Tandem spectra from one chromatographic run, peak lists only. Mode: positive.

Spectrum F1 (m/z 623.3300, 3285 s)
big peaks (above 20% of base peak):
434.161	623.322
mid-size peaks (5-20%):
433.158	435.163
small peaks (below 5%):
147.118	148.121	189.165	190.169	245.000	295.112	296.115	321.031	377.094	378.097	566.252

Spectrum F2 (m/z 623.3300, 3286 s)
big peaks (above 20% of base peak):
417.122	567.285
mid-size peaks (5-20%):
361.062	433.160	434.163	510.211	511.221	566.293	623.333

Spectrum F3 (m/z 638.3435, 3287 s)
big peaks (above 20% of base peak):
526.188	582.251
mid-size peaks (5-20%):
375.166	393.090	394.093	525.182	581.250
small peaks (below 5%):
337.028

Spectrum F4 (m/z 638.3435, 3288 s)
big peaks (above 20% of base peak):
582.272	621.347
mid-size peaks (5-20%):
581.168
small peaks (below 5%):
583.315

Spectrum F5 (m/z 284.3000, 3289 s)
big peaks (above 20% of base peak):
249.211	266.315	267.266
mid-size peaks (5-20%):
158.184	178.143	248.227
small peaks (below 5%):
116.058	137.126	172.131

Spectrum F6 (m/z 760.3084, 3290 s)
big peaks (above 20% of base peak):
184.075	314.308	760.308

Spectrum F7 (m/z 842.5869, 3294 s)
big peaks (above 20% of base peak):
355.356	559.206	624.438	782.729	787.395	824.447
mid-size peaks (5-20%):
332.176	603.413	623.318	625.537	730.571	767.545	786.502	797.089	806.916	807.572	815.963	825.402

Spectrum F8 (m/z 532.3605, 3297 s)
big peaks (above 20% of base peak):
375.175	431.238
mid-size peaks (5-20%):
319.112	487.301

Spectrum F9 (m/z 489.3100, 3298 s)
big peaks (above 20% of base peak):
376.178	377.181	433.245
mid-size peaks (5-20%):
195.038	320.114	321.118	328.259	375.178	417.376	432.242

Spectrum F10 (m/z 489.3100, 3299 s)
big peaks (above 20% of base peak):
432.254	433.221
mid-size peaks (5-20%):
376.165	377.197
small peaks (below 5%):
328.238

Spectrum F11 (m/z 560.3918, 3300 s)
big peaks (above 20% of base peak):
417.397	525.492	526.477	543.501
mid-size peaks (5-20%):
94.042	95.086	117.011	142.986	147.118	230.983	240.278	290.114	331.386	376.166	416.389	430.408	431.411	472.787

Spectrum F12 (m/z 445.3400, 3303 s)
big peaks (above 20% of base peak):
139.078	141.157	287.066	289.051	305.200	307.185	427.478	429.174
mid-size peaks (5-20%):
99.059	148.974	389.259

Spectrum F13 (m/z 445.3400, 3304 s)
big peaks (above 20% of base peak):
139.065	141.039	287.044	289.085	307.228	429.103
mid-size peaks (5-20%):
81.081	149.051	167.066	305.238	389.319	427.440

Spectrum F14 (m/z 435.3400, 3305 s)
big peaks (above 20% of base peak):
127.125	128.115	141.090	142.118	228.982	276.141	277.189	290.237	291.132	322.934	379.135	417.399
mid-size peaks (5-20%):
274.970	289.078	295.116	324.910	399.361	418.408

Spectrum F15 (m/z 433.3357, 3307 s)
big peaks (above 20% of base peak):
85.103	127.050	141.069	275.082	289.082	293.239	307.191
mid-size peaks (5-20%):
148.994	377.186
small peaks (below 5%):
321.031

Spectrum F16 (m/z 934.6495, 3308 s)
big peaks (above 20% of base peak):
693.317	731.551	749.354	805.599
mid-size peaks (5-20%):
527.314	675.362	748.366	787.502	804.859	843.583	899.592

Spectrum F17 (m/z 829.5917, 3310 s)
big peaks (above 20% of base peak):
219.125
mid-size peaks (5-20%):
770.609	773.558	811.550	812.505
small peaks (below 5%):
203.176

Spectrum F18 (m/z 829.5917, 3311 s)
big peaks (above 20% of base peak):
219.123
mid-size peaks (5-20%):
203.156	769.569	771.744	773.486	811.693	812.688
small peaks (below 5%):
581.657	770.662	784.626

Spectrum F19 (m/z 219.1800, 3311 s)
big peaks (above 20% of base peak):
219.176
mid-size peaks (5-20%):
141.002
small peaks (below 5%):
95.050	105.046	203.145

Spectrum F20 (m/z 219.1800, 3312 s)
big peaks (above 20% of base peak):
141.015	149.079	201.119	203.168
mid-size peaks (5-20%):
93.095	109.093	121.083	153.094	159.192	191.101
small peaks (below 5%):
135.099	177.996

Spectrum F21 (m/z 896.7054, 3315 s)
big peaks (above 20% of base peak):
571.421	678.458	764.201	811.647	867.484	896.697
mid-size peaks (5-20%):
331.206	377.172	463.389	479.711	596.572	603.863	615.382	799.583	830.632	878.893	879.770	887.955

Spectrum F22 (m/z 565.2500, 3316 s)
big peaks (above 20% of base peak):
281.298	282.282	299.308	309.329	310.313	327.340
mid-size peaks (5-20%):
215.145	223.054	271.208	279.117	377.095	453.126	509.189	565.252

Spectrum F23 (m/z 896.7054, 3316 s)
big peaks (above 20% of base peak):
325.304	415.291	580.375	612.247	615.230	622.722	678.498	687.604	708.539	716.697	724.970	738.781	811.547	833.873	864.814	878.519
mid-size peaks (5-20%):
377.060	832.404

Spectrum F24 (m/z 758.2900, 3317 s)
big peaks (above 20% of base peak):
184.075	476.034	520.024
mid-size peaks (5-20%):
97.102	758.291
small peaks (below 5%):
111.118	508.024

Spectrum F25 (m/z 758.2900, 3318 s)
big peaks (above 20% of base peak):
520.052	646.202	660.234	674.189	688.229
mid-size peaks (5-20%):
184.082	294.260	476.032	534.042	576.181	590.114	604.137	618.104	632.200	702.350

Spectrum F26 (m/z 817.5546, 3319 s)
big peaks (above 20% of base peak):
219.176	336.194
mid-size peaks (5-20%):
163.113	184.075	195.039	498.298
small peaks (below 5%):
685.318

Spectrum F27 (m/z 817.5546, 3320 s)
big peaks (above 20% of base peak):
219.136	576.278	632.263	688.382	744.506	772.553	800.551
mid-size peaks (5-20%):
526.403	564.397	582.298	761.592	782.618	799.742
small peaks (below 5%):
455.348	554.440	757.522

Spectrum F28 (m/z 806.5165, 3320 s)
big peaks (above 20% of base peak):
806.515
mid-size peaks (5-20%):
184.075	370.177	588.347
small peaks (below 5%):
152.008	219.176	241.159

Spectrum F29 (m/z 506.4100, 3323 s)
big peaks (above 20% of base peak):
225.058	300.272	447.352	461.470	488.472	489.372
mid-size peaks (5-20%):
155.075	253.091	283.110	324.356	419.272	441.430	446.518	450.440	464.392	471.067	478.397	490.004

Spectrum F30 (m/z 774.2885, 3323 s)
big peaks (above 20% of base peak):
184.075	310.277	325.324	326.327
mid-size peaks (5-20%):
227.214	267.270
small peaks (below 5%):
109.102

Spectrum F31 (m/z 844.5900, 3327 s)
big peaks (above 20% of base peak):
311.316	502.486	520.503	626.408	664.475	682.632	732.444	743.391	770.579	784.706	785.581	786.453	788.556	789.576	808.419	809.606	826.556	827.583

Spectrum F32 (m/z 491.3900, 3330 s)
big peaks (above 20% of base peak):
446.124	473.440
mid-size peaks (5-20%):
329.333	330.264	403.387	436.241	463.565	474.437
small peaks (below 5%):
365.406	459.229

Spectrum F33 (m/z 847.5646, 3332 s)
big peaks (above 20% of base peak):
205.160	219.176
mid-size peaks (5-20%):
97.066	334.179	552.348	770.516
small peaks (below 5%):
163.113

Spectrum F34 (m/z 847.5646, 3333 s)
big peaks (above 20% of base peak):
552.350	770.540
mid-size peaks (5-20%):
219.127	798.558	812.564

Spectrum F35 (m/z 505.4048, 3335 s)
big peaks (above 20% of base peak):
487.529	488.357
mid-size peaks (5-20%):
121.145	241.274	282.211	417.258	433.475	435.337	451.516	461.685	469.730	489.112
small peaks (below 5%):
355.211	407.383	445.656

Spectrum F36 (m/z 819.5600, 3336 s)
big peaks (above 20% of base peak):
577.030	578.389	633.456	634.437	690.432	774.431
mid-size peaks (5-20%):
184.103	219.161	602.479	689.462	722.224	746.553	763.540	784.425	801.647	802.772
small peaks (below 5%):
221.265	632.609

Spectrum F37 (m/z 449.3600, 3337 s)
big peaks (above 20% of base peak):
99.086	141.100	142.097	290.157	291.173	308.233	309.214	395.383	431.441
mid-size peaks (5-20%):
83.074	168.052	192.078	289.063	297.323	307.250	377.444	393.101	413.433

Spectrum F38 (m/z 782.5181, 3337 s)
big peaks (above 20% of base peak):
184.075	219.176	260.167	303.173	346.179

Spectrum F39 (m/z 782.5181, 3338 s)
big peaks (above 20% of base peak):
260.165	346.157	564.382
mid-size peaks (5-20%):
303.185
small peaks (below 5%):
184.045	219.181

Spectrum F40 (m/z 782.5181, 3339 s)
big peaks (above 20% of base peak):
260.122	346.177	564.359
mid-size peaks (5-20%):
303.184
small peaks (below 5%):
184.056	219.162

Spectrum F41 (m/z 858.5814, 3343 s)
big peaks (above 20% of base peak):
293.298	294.713	311.339	312.344	620.135	633.978	653.456	673.548	769.573	774.399	798.726	802.623	823.606	839.866	840.909	841.750
mid-size peaks (5-20%):
184.027	803.459

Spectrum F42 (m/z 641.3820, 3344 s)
big peaks (above 20% of base peak):
195.057	267.333	340.186	623.358	624.406
mid-size peaks (5-20%):
507.848	536.579	583.463	585.442	595.552	621.727
small peaks (below 5%):
249.225	467.523	605.527

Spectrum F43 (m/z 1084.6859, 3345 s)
big peaks (above 20% of base peak):
591.568	767.643	1049.380	1050.076	1067.656
mid-size peaks (5-20%):
309.305	311.686	434.006	496.116	667.388	668.460	669.440	829.318	1005.137	1014.398	1021.993	1039.415	1068.338

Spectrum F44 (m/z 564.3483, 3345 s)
big peaks (above 20% of base peak):
219.176	260.167	346.179

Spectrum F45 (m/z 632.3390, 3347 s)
big peaks (above 20% of base peak):
174.150	440.413
mid-size peaks (5-20%):
156.139	175.154	325.312	441.418

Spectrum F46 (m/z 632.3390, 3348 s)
big peaks (above 20% of base peak):
174.059	440.422	441.446	614.756	615.548
mid-size peaks (5-20%):
163.138	520.306	569.624	572.242	575.394	576.367	596.696	613.709
small peaks (below 5%):
175.104	326.378	459.486	470.303	574.583

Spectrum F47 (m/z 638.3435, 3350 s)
big peaks (above 20% of base peak):
526.189	582.251
mid-size peaks (5-20%):
393.087	394.093	525.185	581.244
small peaks (below 5%):
337.024	499.217

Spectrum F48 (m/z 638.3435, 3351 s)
big peaks (above 20% of base peak):
582.283	621.313
mid-size peaks (5-20%):
526.242	581.242	583.303

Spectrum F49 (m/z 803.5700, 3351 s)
big peaks (above 20% of base peak):
219.176	220.180
mid-size peaks (5-20%):
112.064	121.992	158.804	166.953	175.821	176.042	184.074	192.089	221.182	244.927	254.896	272.100	540.505

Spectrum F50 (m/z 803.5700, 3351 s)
big peaks (above 20% of base peak):
219.091	220.108	221.139	785.947	786.561
mid-size peaks (5-20%):
203.130	204.046	730.492	784.966
small peaks (below 5%):
729.470

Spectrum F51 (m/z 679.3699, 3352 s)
big peaks (above 20% of base peak):
621.378	623.425	661.605
mid-size peaks (5-20%):
184.046	184.987	263.222	341.381	436.455	549.535	550.346	553.554	561.799	594.247	603.496	625.492	644.529	660.860	662.402

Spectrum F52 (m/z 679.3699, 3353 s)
big peaks (above 20% of base peak):
184.057	501.179	537.362	607.469	608.632	621.434	623.343	636.021	644.805	661.468	662.524
mid-size peaks (5-20%):
267.252	321.147	332.999	355.356	409.440	423.338	591.440

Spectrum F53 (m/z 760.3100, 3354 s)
big peaks (above 20% of base peak):
184.037	314.291	508.072
mid-size peaks (5-20%):
268.249	315.290	520.264

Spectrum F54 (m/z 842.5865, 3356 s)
big peaks (above 20% of base peak):
573.553	579.305	657.600	665.579	701.777	702.553	784.702	785.554	786.645	787.445	788.457	795.480	806.898	807.746	811.063	824.146	824.848	825.689

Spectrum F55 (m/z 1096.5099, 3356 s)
big peaks (above 20% of base peak):
680.353
mid-size peaks (5-20%):
369.187	433.157	624.290
small peaks (below 5%):
387.196

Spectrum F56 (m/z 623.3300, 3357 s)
big peaks (above 20% of base peak):
416.186	433.158	434.161	435.164
mid-size peaks (5-20%):
147.118	148.121	189.165	225.070	226.072	229.101	230.105	239.085	240.089	244.999	377.093	378.098	415.183	417.190

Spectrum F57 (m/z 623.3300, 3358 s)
big peaks (above 20% of base peak):
417.183	567.309
mid-size peaks (5-20%):
361.116	416.239	434.179	510.253	511.246	566.352
small peaks (below 5%):
433.175

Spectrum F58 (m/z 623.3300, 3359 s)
big peaks (above 20% of base peak):
417.155	567.276
mid-size peaks (5-20%):
361.061	416.369	433.155	434.168	511.214	566.267
small peaks (below 5%):
415.232	510.175

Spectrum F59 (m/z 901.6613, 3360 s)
big peaks (above 20% of base peak):
453.457	454.396	455.533	459.457	469.376	617.623	655.535	682.631	703.636	711.545	769.737	772.980	838.388	844.544	845.425	863.941	883.610	884.679

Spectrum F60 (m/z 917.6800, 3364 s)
big peaks (above 20% of base peak):
469.376	470.489	471.406	871.939	900.630
mid-size peaks (5-20%):
215.139	311.239	600.863	609.919	626.257	698.431	729.783	770.935	799.571	830.814	832.948	857.503	908.534

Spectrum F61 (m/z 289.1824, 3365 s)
big peaks (above 20% of base peak):
106.976	108.950	162.975	191.963	226.043	274.295

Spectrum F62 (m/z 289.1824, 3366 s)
big peaks (above 20% of base peak):
179.179	183.183	207.124	233.253	243.246	271.308	272.316
mid-size peaks (5-20%):
107.142	117.137	129.068	159.027	171.050	191.175	200.887	219.243	226.896	229.044	235.777

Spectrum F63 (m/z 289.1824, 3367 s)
big peaks (above 20% of base peak):
205.181	229.153	231.258	243.182	247.222	253.277	271.288
mid-size peaks (5-20%):
137.076	177.177	183.053	191.190	215.195	226.080	233.156	233.869	246.235	251.049	270.238

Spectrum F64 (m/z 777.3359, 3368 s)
big peaks (above 20% of base peak):
390.218	391.350	759.433	760.348
mid-size peaks (5-20%):
312.348	361.358	365.003	387.389	388.376	392.380	393.365	548.616	571.821	635.626	636.610	677.311	678.227	721.301

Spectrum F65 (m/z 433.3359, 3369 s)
big peaks (above 20% of base peak):
85.091	127.041	141.067	148.974	275.050	289.057
mid-size peaks (5-20%):
99.127	293.215	307.163	377.097	415.429

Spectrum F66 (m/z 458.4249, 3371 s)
big peaks (above 20% of base peak):
174.102	325.324
mid-size peaks (5-20%):
156.131	440.421
small peaks (below 5%):
326.275

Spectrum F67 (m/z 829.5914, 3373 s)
big peaks (above 20% of base peak):
219.145
mid-size peaks (5-20%):
203.176	309.327	448.280	504.256	769.749	770.719	771.628	773.479	794.891	802.693	811.734	812.718	815.673
small peaks (below 5%):
623.343	728.556	772.543	793.990

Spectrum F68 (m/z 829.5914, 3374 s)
big peaks (above 20% of base peak):
219.234	773.450	811.975
mid-size peaks (5-20%):
203.171	573.621	611.438	769.716	770.549	771.595	783.724	794.579	810.678	812.794
small peaks (below 5%):
283.348	717.509	772.631	784.548

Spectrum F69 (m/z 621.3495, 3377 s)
big peaks (above 20% of base peak):
415.184	621.357
mid-size peaks (5-20%):
225.070	229.101	239.085	271.208	279.117	337.196	433.158	509.190
small peaks (below 5%):
161.098	215.145	223.054	281.133	285.164	295.149	335.180	453.127

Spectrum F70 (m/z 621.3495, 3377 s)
big peaks (above 20% of base peak):
415.222	509.234	565.324
mid-size peaks (5-20%):
161.075	225.061	229.089	239.085	241.177	271.221	335.188	337.211	433.181
small peaks (below 5%):
281.216	453.173

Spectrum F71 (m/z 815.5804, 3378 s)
big peaks (above 20% of base peak):
116.969	184.075	195.038	219.176	545.241	563.252
mid-size peaks (5-20%):
176.989	185.078	220.098	229.101	233.192	306.109	369.221	379.211	401.125	415.184	531.229	621.356

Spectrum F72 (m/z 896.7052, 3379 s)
big peaks (above 20% of base peak):
678.518	896.694
mid-size peaks (5-20%):
283.169	386.116	410.421	460.191	558.563	559.438	595.495	610.668	619.297	658.648	659.735	685.603	690.863	789.308	860.939	879.632

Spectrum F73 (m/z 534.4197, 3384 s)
big peaks (above 20% of base peak):
95.086	109.101	123.117	252.234	270.243	279.235	344.756	463.364	478.300	484.927
mid-size peaks (5-20%):
131.059	152.129	163.151	204.146	241.287	319.307	382.460	520.447

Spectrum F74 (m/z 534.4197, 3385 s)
big peaks (above 20% of base peak):
447.350	478.349	506.308	516.527	517.426
mid-size peaks (5-20%):
243.240	278.212	446.544	461.444	462.538	489.410	507.015	515.762
small peaks (below 5%):
261.217	270.281	448.254	492.380	498.586

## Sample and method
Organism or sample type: Mus musculus
Instrument: LTQ Orbitrap Velos
Study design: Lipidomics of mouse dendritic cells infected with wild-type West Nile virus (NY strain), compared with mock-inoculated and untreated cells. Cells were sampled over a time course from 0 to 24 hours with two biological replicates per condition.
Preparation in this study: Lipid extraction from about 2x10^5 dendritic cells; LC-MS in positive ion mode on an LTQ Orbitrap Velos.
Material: dendritic cells
Treatment: mock inoculum
Time: 24 h
Method: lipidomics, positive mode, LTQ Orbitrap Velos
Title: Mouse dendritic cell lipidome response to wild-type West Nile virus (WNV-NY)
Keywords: omics, proteomics, West Nile virus
